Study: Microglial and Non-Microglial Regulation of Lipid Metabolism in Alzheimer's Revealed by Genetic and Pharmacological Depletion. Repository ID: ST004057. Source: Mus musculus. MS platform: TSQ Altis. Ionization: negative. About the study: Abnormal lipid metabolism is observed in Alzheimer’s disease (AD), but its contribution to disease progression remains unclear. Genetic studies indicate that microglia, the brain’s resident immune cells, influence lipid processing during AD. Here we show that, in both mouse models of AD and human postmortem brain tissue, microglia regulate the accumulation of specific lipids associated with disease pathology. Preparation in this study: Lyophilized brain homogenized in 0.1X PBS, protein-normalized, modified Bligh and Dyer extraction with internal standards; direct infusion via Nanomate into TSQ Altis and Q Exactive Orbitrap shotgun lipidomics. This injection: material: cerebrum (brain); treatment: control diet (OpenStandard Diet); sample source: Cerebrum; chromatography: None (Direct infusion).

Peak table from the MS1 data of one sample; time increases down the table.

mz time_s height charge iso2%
976.5 1 2.1e4 - -
562.9 2 3.3e4 - -
594.6 2 1.9e4 - -
917.5 2 2.6e4 - -
922.3 2 2.6e4 - -
559.9 3 2.3e4 - -
784.7 3 2.2e4 - -
960.6 3 2.2e4 - -
526.9 3 2.1e4 - -
994.3 3 1.8e4 - -
764.8 3 3.7e4 - -
737.1 3 2.2e4 - -
552.5 3 2.0e4 - -
808.8 4 4.2e4 - -
769.1 4 3.3e4 - -
931.7 4 2.5e4 - -
739.6 4 2.1e4 - -
561.4 4 1.9e4 - -
519.4 4 1.8e4 - -
715.2 4 1.8e4 - -
745.6 4 4.7e4 - -
708.0 4 3.4e4 - -
608.4 4 3.4e4 1 -
646.5 4 2.8e4 - -
502.0 4 2.2e4 - -
954.8 4 1.9e4 1 -
846.4 5 3.2e4 - -
817.9 5 2.9e4 - -
802.7 5 2.7e4 - -
895.1 5 2.7e4 - -
902.6 5 2.6e4 1 -
597.2 5 2.5e4 - -
640.8 5 2.4e4 - -
530.6 5 2.2e4 - -
670.1 5 2.2e4 - -
871.2 5 2.2e4 - -
756.2 5 1.8e4 - -
776.8 5 4.7e4 - -
917.0 5 3.1e4 - -
851.8 5 2.6e4 - -
500.4 5 2.6e4 - -
515.7 5 2.4e4 - -
932.7 5 2.4e4 - -
662.8 5 2.1e4 - -
628.3 5 1.9e4 - -
632.9 5 1.9e4 - -
939.7 5 1.8e4 - -
765.9 6 5.3e4 - -
546.8 6 3.5e4 - -
556.8 6 3.2e4 - -
972.7 6 3.0e4 - -
559.6 6 2.7e4 - -
648.0 6 2.7e4 - -
946.5 6 2.6e4 - -
566.2 6 2.2e4 - -
575.3 6 2.1e4 - -
971.1 6 1.9e4 - -
656.7 6 1.8e4 - -
803.9 6 3.0e4 - -
977.9 6 2.6e4 - -
537.4 6 2.6e4 - -
552.7 6 2.3e4 - -
621.5 6 2.3e4 - -
562.7 7 4.4e4 - -
539.5 7 3.0e4 - -
804.5 7 2.6e4 - -
856.6 7 2.6e4 - -
536.4 7 2.3e4 - -
810.8 7 2.8e4 - -
860.1 7 2.8e4 - -
853.6 7 2.7e4 - -
882.5 7 2.5e4 - -
612.9 7 2.4e4 - -
516.1 7 2.1e4 - -
591.8 7 2.0e4 - -
911.3 7 1.8e4 - -
791.6 8 1.9e5 1 10
788.6 8 1.6e5 1 -
778.6 8 1.5e5 - -
711.8 8 9.7e4 - -
775.7 8 8.8e4 - -
776.9 8 7.1e4 - -
714.6 8 7.1e4 - -
747.3 8 6.9e4 - -
780.3 8 6.5e4 - -
773.6 8 6.0e4 - -
711.0 8 5.8e4 - -
891.6 8 5.7e4 - -
713.7 8 5.6e4 - -
785.0 8 5.5e4 - -
787.7 8 5.5e4 - -
732.0 8 5.3e4 - -
718.7 8 5.0e4 - -
735.5 8 4.9e4 - -
721.4 8 4.7e4 - -
739.6 8 4.6e4 - -
703.6 8 4.4e4 - -
893.7 8 4.3e4 - -
749.5 8 3.8e4 - -
884.4 8 3.5e4 - -
756.6 8 3.3e4 - -
733.7 8 3.1e4 - -
547.6 8 3.0e4 - -
578.8 8 2.7e4 - -
783.4 8 2.6e4 - -
759.0 8 2.6e4 - -
585.5 8 2.2e4 - -
505.3 8 2.1e4 - -
591.4 8 1.9e4 - -
501.1 8 4.8e4 - -
816.3 8 3.7e4 - -
884.9 8 3.7e4 - -
707.2 8 3.2e4 - -
519.8 8 2.8e4 - -
852.2 8 2.2e4 - -
556.9 9 4.2e4 - -
563.7 9 1.9e4 - -
954.5 9 1.8e4 - -
534.7 9 1.8e4 - -
933.7 10 3.1e4 - -
994.5 10 2.8e4 - -
956.5 10 1.9e4 - -
846.6 10 1.3e5 - -
600.4 10 7.8e4 - -
701.8 10 7.8e4 - -
602.7 10 7.1e4 - -
638.7 10 6.9e4 - -
622.4 10 6.4e4 - -
612.6 10 6.1e4 - -
695.7 10 6.0e4 - -
674.1 10 5.5e4 - -
986.8 10 5.3e4 - -
942.5 10 5.0e4 - -
642.6 10 5.0e4 - -
544.8 10 4.9e4 - -
637.1 10 4.8e4 - -
801.9 10 4.7e4 1 -
654.1 10 4.6e4 - -
626.8 10 4.6e4 - -
823.4 10 4.6e4 - -
713.9 10 4.5e4 - -
608.7 10 4.3e4 - -
662.8 10 4.2e4 - -
896.5 10 3.5e4 - -
965.1 10 3.4e4 1 -
996.6 10 3.4e4 - -
990.4 10 3.4e4 - -
988.2 10 3.3e4 - -
995.2 10 2.8e4 - -
977.3 10 2.7e4 - -
754.7 11 1.0e5 1 -
669.5 11 8.0e4 - -
554.4 11 7.3e4 - -
603.4 11 6.9e4 - -
631.1 11 6.9e4 - -
733.1 11 6.3e4 - -
699.5 11 6.1e4 - -
728.2 11 5.8e4 - -
671.4 11 5.3e4 - -
620.8 11 5.2e4 - -
621.5 11 4.9e4 - -
706.3 11 4.8e4 - -
616.3 11 4.8e4 - -
672.3 11 4.8e4 - -
981.0 11 4.7e4 - -
520.7 11 4.7e4 - -
596.9 11 4.7e4 - -
805.2 11 4.7e4 - -
618.1 11 4.6e4 - -
594.9 11 4.3e4 - -
673.1 11 4.0e4 - -
610.7 11 3.6e4 - -
984.0 11 3.6e4 1 -
580.5 11 3.6e4 - -
604.8 11 3.5e4 - -
977.9 11 3.4e4 1 -
516.8 11 3.3e4 - -
934.7 11 3.2e4 - -
607.1 11 3.1e4 - -
927.6 11 3.0e4 - -
964.1 11 2.9e4 - -
963.0 11 2.8e4 - -
947.9 11 2.7e4 - -
921.6 11 2.4e4 - -
962.1 11 2.4e4 - -
910.9 11 2.0e4 - -
766.6 11 6.8e5 1 -
774.6 11 6.7e5 1 -
885.6 11 5.0e5 - -
746.6 11 3.8e5 - -
750.6 11 3.4e5 - -
833.6 11 3.2e5 - -
788.6 11 3.2e5 - -
794.6 11 3.2e5 - -
776.6 11 3.0e5 - -
748.6 11 2.5e5 1 -
796.6 11 1.7e5 - -
797.6 11 1.5e5 - -
862.7 11 1.5e5 1 -
760.8 11 1.1e5 - -
882.6 11 1.0e5 - -
752.5 11 9.7e4 - -
821.5 11 9.5e4 - -
739.2 11 9.4e4 1 -
514.0 11 7.6e4 - -
906.7 11 7.5e4 1 -
813.6 11 7.4e4 1 -
805.7 11 6.2e4 - -
943.6 11 5.7e4 - -
858.7 11 5.7e4 - -
946.2 11 5.5e4 - -
843.7 11 5.5e4 - -
535.5 11 5.2e4 - -
705.6 11 5.2e4 - -
593.3 11 5.2e4 - -
641.7 11 4.9e4 - -
626.3 11 4.8e4 1 -
543.7 11 4.7e4 - -
667.3 11 4.5e4 - -
538.6 11 4.4e4 - -
510.8 11 4.3e4 - -
735.4 11 4.2e4 - -
916.4 11 4.2e4 - -
572.9 11 4.1e4 - -
876.4 11 4.1e4 - -
545.7 11 4.0e4 1 -
509.7 11 4.0e4 - -
573.6 11 4.0e4 - -
877.9 11 3.9e4 - -
594.4 11 3.8e4 - -
624.6 11 3.8e4 - -
905.8 11 3.5e4 - -
827.7 11 3.4e4 1 -
771.6 11 3.4e4 - -
898.0 11 3.2e4 - -
531.5 11 3.0e4 - -
924.9 11 2.9e4 - -
881.1 11 2.8e4 - -
704.6 11 2.8e4 - -
715.6 11 2.7e4 - -
896.9 11 2.7e4 - -
949.9 11 2.6e4 - -
549.6 11 2.3e4 - -
976.8 11 1.8e4 - -
790.6 12 1.2e6 1 -
726.5 12 2.2e5 - -
738.6 12 1.6e5 - -
841.6 12 1.5e5 - -
684.3 12 1.2e5 - -
722.6 12 1.2e5 - -
701.3 12 9.7e4 - -
843.4 12 9.2e4 - -
756.7 12 7.9e4 - -
599.6 12 6.8e4 - -
847.6 12 6.4e4 - -
601.7 12 6.4e4 - -
615.5 12 6.3e4 - -
595.7 12 5.9e4 - -
681.3 12 5.3e4 - -
515.8 12 5.2e4 - -
923.6 12 5.1e4 - -
662.0 12 5.1e4 - -
868.7 12 5.0e4 - -
525.9 12 4.9e4 - -
695.2 12 4.9e4 - -
825.8 12 4.6e4 - -
689.8 12 4.6e4 - -
630.0 12 4.4e4 - -
652.1 12 4.4e4 - -
551.6 12 4.3e4 - -
553.1 12 4.0e4 - -
987.3 12 4.0e4 - -
649.3 12 4.0e4 - -
517.4 12 4.0e4 - -
647.7 12 3.9e4 - -
856.7 12 3.9e4 - -
506.6 12 3.9e4 - -
529.7 12 3.8e4 - -
854.4 12 3.7e4 - -
945.3 12 3.7e4 - -
903.1 12 3.5e4 1 -
913.4 12 3.4e4 - -
512.2 12 3.3e4 - -
954.1 12 3.3e4 1 -
609.2 12 3.1e4 - -
829.6 12 3.0e4 - -
932.4 12 3.0e4 - -
919.6 12 2.7e4 - -
670.1 12 2.6e4 - -
969.8 12 2.6e4 - -
999.5 12 2.5e4 - -
910.3 12 2.4e4 - -
976.4 12 2.2e4 - -
728.6 12 2.1e5 1 -
724.6 12 1.3e5 1 -
839.6 12 1.1e5 - -
685.4 12 1.0e5 - -
884.5 12 8.6e4 - -
524.1 12 7.7e4 - -
800.4 12 7.5e4 - -
736.1 12 6.9e4 - -
501.1 12 6.7e4 - -
831.6 12 6.7e4 - -
575.2 12 6.5e4 - -
550.0 12 6.3e4 - -
737.5 12 6.2e4 - -
633.0 12 5.8e4 - -
783.4 12 5.8e4 - -
503.3 12 5.6e4 - -
530.6 12 5.2e4 - -
967.3 12 5.0e4 - -
631.8 12 5.0e4 - -
653.9 12 4.9e4 - -
694.4 12 4.8e4 - -
623.1 12 4.7e4 1 -
506.0 12 4.7e4 - -
717.2 12 4.5e4 - -
867.7 12 4.5e4 - -
629.7 12 4.4e4 - -
517.9 12 4.1e4 - -
992.6 12 4.0e4 1 -
817.2 12 3.9e4 - -
959.5 12 3.6e4 1 -
691.6 12 3.3e4 - -
611.7 12 3.3e4 - -
712.3 12 3.1e4 - -
961.5 12 3.0e4 - -
979.6 12 2.2e4 - -
823.7 13 8.5e4 - -
736.7 13 7.5e4 - -
592.8 13 6.6e4 - -
581.7 13 6.2e4 - -
646.1 13 6.1e4 1 -
718.7 13 6.1e4 - -
640.3 13 5.1e4 - -
645.4 13 4.9e4 - -
521.6 13 4.9e4 - -
997.7 13 4.6e4 - -
732.0 13 4.5e4 - -
666.5 13 4.4e4 - -
576.4 13 4.3e4 - -
559.9 13 4.1e4 - -
868.3 13 4.0e4 - -
782.1 13 4.0e4 - -
965.4 13 3.9e4 - -
988.6 13 3.8e4 - -
595.2 13 3.7e4 - -
894.6 13 3.6e4 - -
605.2 13 3.5e4 - -
958.3 13 3.3e4 - -
921.0 13 3.2e4 - -
934.4 13 3.0e4 - -
896.2 13 2.4e4 - -
789.5 13 1.4e5 - -
838.6 13 1.2e5 - -
600.6 13 1.1e5 - -
793.6 13 1.0e5 - -
784.7 13 9.4e4 - -
623.6 13 7.1e4 - -
781.6 13 7.0e4 - -
549.0 13 6.8e4 - -
556.5 13 6.4e4 - -
711.7 13 6.4e4 - -
756.0 13 6.2e4 - -
591.6 13 6.2e4 - -
564.8 13 5.6e4 - -
852.7 13 5.6e4 - -
769.9 13 5.1e4 - -
607.6 13 5.1e4 - -
598.2 13 5.0e4 - -
928.2 13 4.9e4 1 -
971.2 13 4.9e4 - -
637.9 13 4.8e4 - -
605.8 13 4.3e4 - -
520.0 13 4.1e4 - -
590.8 13 3.9e4 - -
897.5 13 3.7e4 - -
582.2 13 3.2e4 - -
603.7 13 2.3e4 - -
944.3 13 2.1e4 - -
808.6 14 1.2e5 - -
842.6 14 7.5e4 - -
739.6 14 6.7e4 - -
771.3 14 6.2e4 - -
731.5 14 6.1e4 - -
683.5 14 6.1e4 - -
574.7 14 6.1e4 - -
871.2 14 5.9e4 - -
676.3 14 5.5e4 - -
734.9 14 5.1e4 - -
613.4 14 5.1e4 - -
875.8 14 4.7e4 1 -
741.4 14 4.5e4 - -
675.5 14 4.4e4 - -
546.0 14 4.0e4 - -
917.4 14 3.9e4 - -
642.0 14 3.6e4 - -
975.0 14 3.3e4 1 -
980.1 14 3.3e4 - -
936.1 14 3.2e4 - -
